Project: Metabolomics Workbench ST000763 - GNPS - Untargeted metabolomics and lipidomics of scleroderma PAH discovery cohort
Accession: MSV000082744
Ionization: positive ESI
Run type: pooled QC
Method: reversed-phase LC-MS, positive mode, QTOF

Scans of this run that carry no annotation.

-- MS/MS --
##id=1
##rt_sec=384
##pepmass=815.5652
n|m/z|I(rel) (%)
1|184.072|9
2|504.339|3
3|504.354|2
4|526.330|4
5|546.295|2
6|575.507|5
7|579.541|3
8|623.510|3
9|630.556|15
10|716.520|5
11|716.544|2
12|806.591|3
13|808.577|3
14|815.562|100

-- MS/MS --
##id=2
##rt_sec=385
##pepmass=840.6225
n|m/z|I(rel) (%)
1|184.074|15
2|655.564|75
3|782.569|100

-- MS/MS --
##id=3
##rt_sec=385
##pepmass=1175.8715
n|m/z|I(rel) (%)
1|184.075|18
2|758.570|34
3|759.570|23
4|781.552|9
5|782.572|22
6|783.585|8
7|784.587|100
8|785.589|57
9|786.590|19
10|806.568|17
11|807.573|27
12|808.588|43
13|809.583|23
14|1175.855|56

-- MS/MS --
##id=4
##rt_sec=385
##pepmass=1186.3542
n|m/z|I(rel) (%)
1|184.073|6
2|746.549|5
3|758.568|16
4|780.556|24
5|781.547|6
6|782.573|9
7|784.590|46
8|796.594|4
9|804.537|7
10|806.569|40
11|807.574|20
12|808.578|15
13|830.568|12
14|1186.349|100

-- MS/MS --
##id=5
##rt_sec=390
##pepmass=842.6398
n|m/z|I(rel) (%)
1|184.073|12
2|784.585|100
3|842.636|23

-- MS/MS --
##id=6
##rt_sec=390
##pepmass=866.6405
n|m/z|I(rel) (%)
1|184.073|12
2|766.574|5
3|767.574|4
4|808.585|100
5|866.639|27

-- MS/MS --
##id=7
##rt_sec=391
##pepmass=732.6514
n|m/z|I(rel) (%)
1|125.001|6
2|184.073|100
3|185.076|39
4|714.600|12
5|730.266|4

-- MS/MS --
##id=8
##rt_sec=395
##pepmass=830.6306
n|m/z|I(rel) (%)
1|184.074|17
2|647.503|8
3|743.577|10
4|771.492|10
5|772.584|100
6|830.635|31

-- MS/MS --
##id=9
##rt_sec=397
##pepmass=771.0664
n|m/z|I(rel) (%)
1|184.073|100
2|185.076|26
3|186.078|11
4|771.059|12

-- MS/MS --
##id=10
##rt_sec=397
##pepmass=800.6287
n|m/z|I(rel) (%)
1|184.073|50
2|185.076|9
3|742.574|100
4|768.589|5
5|790.566|5

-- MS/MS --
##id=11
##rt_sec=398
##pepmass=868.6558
n|m/z|I(rel) (%)
1|184.073|14
2|768.589|9
3|769.593|9
4|785.589|6
5|810.600|100
6|868.652|34

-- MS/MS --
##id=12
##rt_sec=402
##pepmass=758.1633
n|m/z|I(rel) (%)
1|184.073|100

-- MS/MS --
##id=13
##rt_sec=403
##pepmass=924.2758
n|m/z|I(rel) (%)
1|266.998|4
2|281.053|4
3|297.086|3
4|341.016|9
5|355.069|26
6|371.103|28
7|429.092|23
8|445.114|9
9|445.132|6
10|794.608|9
11|836.605|3
12|889.198|5
13|889.247|12
14|924.270|100

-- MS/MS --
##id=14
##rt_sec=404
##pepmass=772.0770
n|m/z|I(rel) (%)
1|184.074|100
2|185.077|10
3|599.503|9
4|600.504|6
5|723.493|12
6|724.499|9
7|760.586|78
8|761.590|71
9|772.075|23

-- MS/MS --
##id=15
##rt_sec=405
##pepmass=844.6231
n|m/z|I(rel) (%)
1|184.074|21
2|760.585|4
3|761.588|30
4|786.602|46
5|834.606|2
6|835.609|5
7|836.602|4
8|844.623|100

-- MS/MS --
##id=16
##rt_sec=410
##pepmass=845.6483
n|m/z|I(rel) (%)
1|184.074|11
2|786.601|12
3|787.604|100
4|845.636|37

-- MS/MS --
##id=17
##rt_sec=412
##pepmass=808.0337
n|m/z|I(rel) (%)
1|184.073|64
2|185.077|6
3|625.517|12
4|749.506|15
5|786.600|68
6|787.604|100
7|788.607|51

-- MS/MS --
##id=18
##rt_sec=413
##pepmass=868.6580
n|m/z|I(rel) (%)
1|184.073|10
2|628.536|4
3|769.557|5
4|810.601|100

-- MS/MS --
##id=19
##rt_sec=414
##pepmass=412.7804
n|m/z|I(rel) (%)
1|319.196|100
2|323.229|8
3|412.777|42

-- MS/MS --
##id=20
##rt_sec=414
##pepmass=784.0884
n|m/z|I(rel) (%)
1|184.074|100
2|185.077|7

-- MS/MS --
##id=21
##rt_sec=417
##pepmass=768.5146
n|m/z|I(rel) (%)
1|341.306|16
2|627.534|100

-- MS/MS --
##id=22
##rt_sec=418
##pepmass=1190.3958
n|m/z|I(rel) (%)
1|184.073|6
2|749.512|8
3|786.602|88
4|787.606|13
5|808.583|100
6|809.586|7
7|810.597|4

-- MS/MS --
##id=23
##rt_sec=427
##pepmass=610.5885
n|m/z|I(rel) (%)
1|59.064|14
2|264.268|2
3|311.268|2
4|312.263|3
5|313.265|1
6|337.275|1
7|338.276|4
8|339.280|3
9|534.522|7
10|552.545|1
11|575.489|11
12|592.578|3
13|593.512|3
14|610.588|100

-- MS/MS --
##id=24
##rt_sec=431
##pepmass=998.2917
n|m/z|I(rel) (%)
1|223.063|1
2|266.998|2
3|281.050|5
4|297.083|2
5|341.020|7
6|355.071|17
7|371.100|15
8|415.039|1
9|429.088|11
10|445.122|12
11|503.109|7
12|519.134|3
13|963.243|10
14|998.291|100

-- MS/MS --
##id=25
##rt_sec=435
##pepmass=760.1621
n|m/z|I(rel) (%)
1|184.073|100
2|185.075|6

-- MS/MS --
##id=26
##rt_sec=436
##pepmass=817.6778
n|m/z|I(rel) (%)
1|184.074|100
2|185.079|11
3|186.081|9
4|610.607|8
5|634.612|24
6|655.602|11
7|730.557|10
8|758.527|12
9|758.609|20
10|759.579|38
11|759.633|86
12|760.584|14
13|761.587|63
14|811.667|29

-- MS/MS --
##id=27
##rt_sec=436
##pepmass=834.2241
n|m/z|I(rel) (%)
1|184.074|25
2|281.054|10
3|341.023|10
4|355.071|32
5|371.101|34
6|429.091|14
7|445.120|17
8|650.583|31
9|651.530|10
10|651.585|22
11|774.575|29
12|775.554|8
13|775.584|29
14|834.221|100

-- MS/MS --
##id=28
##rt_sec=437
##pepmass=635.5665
n|m/z|I(rel) (%)
1|335.260|5
2|336.260|9
3|337.275|18
4|338.280|19
5|339.293|9
6|340.293|14
7|600.505|100
8|618.518|58

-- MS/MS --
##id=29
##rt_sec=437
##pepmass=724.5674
n|m/z|I(rel) (%)
1|361.282|7
2|364.269|4
3|580.551|3
4|581.543|44
5|582.546|20
6|583.547|76
7|724.562|100

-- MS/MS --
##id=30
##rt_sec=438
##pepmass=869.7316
n|m/z|I(rel) (%)
1|184.073|16
2|811.668|100

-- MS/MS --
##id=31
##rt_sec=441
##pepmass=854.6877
n|m/z|I(rel) (%)
1|184.073|12
2|794.629|5
3|796.621|100

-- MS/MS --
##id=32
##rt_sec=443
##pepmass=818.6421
n|m/z|I(rel) (%)
1|184.074|25
2|633.583|10
3|635.536|9
4|719.461|4
5|758.492|5
6|759.531|50
7|760.584|100

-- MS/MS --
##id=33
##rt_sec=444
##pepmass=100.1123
n|m/z|I(rel) (%)
1|55.058|100
2|83.088|69
3|100.114|69

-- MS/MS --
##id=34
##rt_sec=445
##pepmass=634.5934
n|m/z|I(rel) (%)
1|133.087|4
2|239.151|24
3|261.222|8
4|269.225|4
5|287.239|9
6|311.260|11
7|313.274|66
8|335.261|14
9|337.273|41
10|339.291|43
11|361.276|14
12|599.507|73
13|617.514|56
14|634.599|100

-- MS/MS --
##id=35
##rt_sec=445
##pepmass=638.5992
n|m/z|I(rel) (%)
1|283.264|98
2|311.294|100
3|356.348|7
4|509.190|10
5|602.579|4
6|621.315|26

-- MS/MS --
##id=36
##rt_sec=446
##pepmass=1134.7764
n|m/z|I(rel) (%)
1|264.268|4
2|612.608|7
3|630.619|49
4|648.627|11
5|648.654|4
6|810.682|5
7|954.725|10
8|972.741|7
9|1116.780|67
10|1134.789|100

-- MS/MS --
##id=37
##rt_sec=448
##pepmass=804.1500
n|m/z|I(rel) (%)
1|184.073|100
2|736.568|9
3|773.658|36
4|774.596|9
5|774.645|20
6|775.584|12
7|785.646|10
8|786.609|21
9|795.634|59
10|796.643|55
11|797.649|10
12|799.649|9
13|799.681|19
14|800.668|15

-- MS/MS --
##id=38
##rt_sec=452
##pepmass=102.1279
n|m/z|I(rel) (%)
1|58.069|14
2|60.048|43
3|60.085|19
4|72.083|2
5|74.099|8
6|102.130|100

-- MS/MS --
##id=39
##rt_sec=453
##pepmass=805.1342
n|m/z|I(rel) (%)
1|143.154|49
2|184.073|100
3|624.608|24
4|638.589|15
5|745.462|15
6|746.606|39
7|751.533|13
8|762.590|15
9|773.656|20
10|787.619|26
11|788.615|82
12|795.626|43
13|799.669|85
14|799.694|13

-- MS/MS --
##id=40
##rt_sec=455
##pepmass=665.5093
n|m/z|I(rel) (%)
1|384.141|1
2|440.201|1
3|441.209|2
4|483.356|1
5|495.265|1
6|495.277|1
7|496.268|3
8|497.270|7
9|552.333|4
10|553.335|9
11|566.567|1
12|608.393|2
13|609.395|15
14|665.503|100

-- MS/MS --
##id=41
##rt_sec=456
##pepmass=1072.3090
n|m/z|I(rel) (%)
1|223.063|1
2|267.002|2
3|281.052|3
4|341.021|3
5|355.071|14
6|371.100|13
7|429.090|9
8|445.120|8
9|503.106|4
10|519.140|2
11|577.129|1
12|1021.239|1
13|1037.274|11
14|1072.306|100

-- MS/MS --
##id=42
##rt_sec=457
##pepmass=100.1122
n|m/z|I(rel) (%)
1|55.058|100
2|83.088|77
3|100.114|71

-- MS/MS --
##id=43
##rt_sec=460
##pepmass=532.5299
n|m/z|I(rel) (%)
1|89.061|8
2|115.023|3
3|133.089|4
4|143.017|16
5|151.096|31
6|329.218|15
7|333.294|5
8|347.228|2
9|515.358|10
10|515.412|58
11|532.531|100

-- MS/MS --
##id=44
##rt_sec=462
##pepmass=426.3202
n|m/z|I(rel) (%)
1|100.110|1
2|118.919|1
3|136.932|2
4|162.945|11
5|184.076|2
6|222.021|4
7|264.270|10
8|396.783|1
9|402.300|2
10|404.328|2
11|409.274|1
12|411.309|2
13|417.315|15
14|426.320|100

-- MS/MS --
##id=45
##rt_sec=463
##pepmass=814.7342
n|m/z|I(rel) (%)
1|125.000|6
2|184.072|100
3|185.075|40
4|796.675|20
5|812.080|8

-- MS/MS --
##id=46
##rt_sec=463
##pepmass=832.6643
n|m/z|I(rel) (%)
1|184.073|5
2|612.609|4
3|630.619|4
4|652.629|2
5|670.630|6
6|691.609|2
7|773.504|2
8|774.631|32
9|803.114|4
10|832.656|100

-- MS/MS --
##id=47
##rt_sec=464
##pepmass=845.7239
n|m/z|I(rel) (%)
1|184.073|17
2|787.668|100
3|845.719|21

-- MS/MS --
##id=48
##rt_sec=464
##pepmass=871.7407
n|m/z|I(rel) (%)
1|184.073|16
2|813.683|100
3|871.735|18

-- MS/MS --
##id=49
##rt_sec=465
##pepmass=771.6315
n|m/z|I(rel) (%)
1|184.074|5
2|264.269|3
3|612.609|16
4|630.620|54
5|710.588|3
6|753.629|8
7|771.629|100

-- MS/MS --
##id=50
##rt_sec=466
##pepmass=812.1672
n|m/z|I(rel) (%)
1|184.073|97
2|626.589|11
3|627.594|9
4|652.602|12
5|750.579|20
6|751.582|18
7|752.584|18
8|776.594|20
9|777.599|16
10|787.672|73
11|788.674|70
12|809.653|100
13|810.658|94
14|812.167|88

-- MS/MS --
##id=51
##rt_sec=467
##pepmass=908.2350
n|m/z|I(rel) (%)
1|223.064|2
2|266.999|2
3|281.053|5
4|297.084|2
5|341.017|5
6|355.071|18
7|371.103|19
8|429.090|9
9|445.123|12
10|503.110|1
11|519.139|1
12|849.661|3
13|850.664|3
14|908.241|100

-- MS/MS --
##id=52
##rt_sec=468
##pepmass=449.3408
n|m/z|I(rel) (%)
1|59.064|48
2|184.079|2
3|350.355|2
4|366.194|2
5|366.223|7
6|419.296|7
7|419.324|17
8|428.837|3
9|449.342|100

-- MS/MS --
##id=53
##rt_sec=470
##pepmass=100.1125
n|m/z|I(rel) (%)
1|53.042|5
2|55.058|100
3|83.088|80
4|100.114|74

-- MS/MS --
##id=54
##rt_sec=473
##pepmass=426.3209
n|m/z|I(rel) (%)
1|86.098|2
2|100.114|5
3|118.921|2
4|162.947|19
5|222.023|3
6|240.026|1
7|262.252|7
8|264.266|3
9|396.775|1
10|404.322|1
11|406.345|1
12|411.301|2
13|417.309|18
14|426.320|100

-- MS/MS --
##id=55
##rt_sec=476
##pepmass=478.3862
n|m/z|I(rel) (%)
1|88.077|18
2|88.113|100
3|418.331|6
4|478.389|93

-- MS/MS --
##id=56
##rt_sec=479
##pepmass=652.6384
n|m/z|I(rel) (%)
1|59.062|10
2|245.229|4
3|337.272|4
4|355.281|31
5|379.286|23
6|407.310|4
7|409.330|4
8|435.352|14
9|547.466|12
10|575.498|17
11|617.546|10
12|634.629|8
13|635.515|5
14|652.630|100

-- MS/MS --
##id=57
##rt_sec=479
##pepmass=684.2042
n|m/z|I(rel) (%)
1|147.066|2
2|207.032|3
3|221.085|5
4|267.000|2
5|281.051|3
6|295.104|1
7|341.019|20
8|355.070|12
9|400.988|2
10|429.089|31
11|684.202|100

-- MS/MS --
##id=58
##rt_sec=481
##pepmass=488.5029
n|m/z|I(rel) (%)
1|89.059|14
2|107.070|38
3|133.087|3
4|275.261|4
5|289.276|18
6|303.295|7
7|345.203|3
8|458.317|6
9|471.272|4
10|471.299|4
11|471.332|6
12|471.445|4
13|471.483|43
14|488.498|100

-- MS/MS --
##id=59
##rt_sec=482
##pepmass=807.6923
n|m/z|I(rel) (%)
1|184.073|5
2|185.077|1
3|387.292|1
4|624.505|2
5|624.622|6
6|748.491|1
7|748.553|2
8|748.613|21
9|807.689|100

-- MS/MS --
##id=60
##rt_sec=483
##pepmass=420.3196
n|m/z|I(rel) (%)
1|162.948|11
2|222.018|3
3|264.269|6
4|282.957|2
5|297.007|3
6|313.007|5
7|325.042|7
8|337.204|5
9|343.037|2
10|403.140|2
11|403.228|3
12|410.015|2
13|411.312|16
14|420.320|100
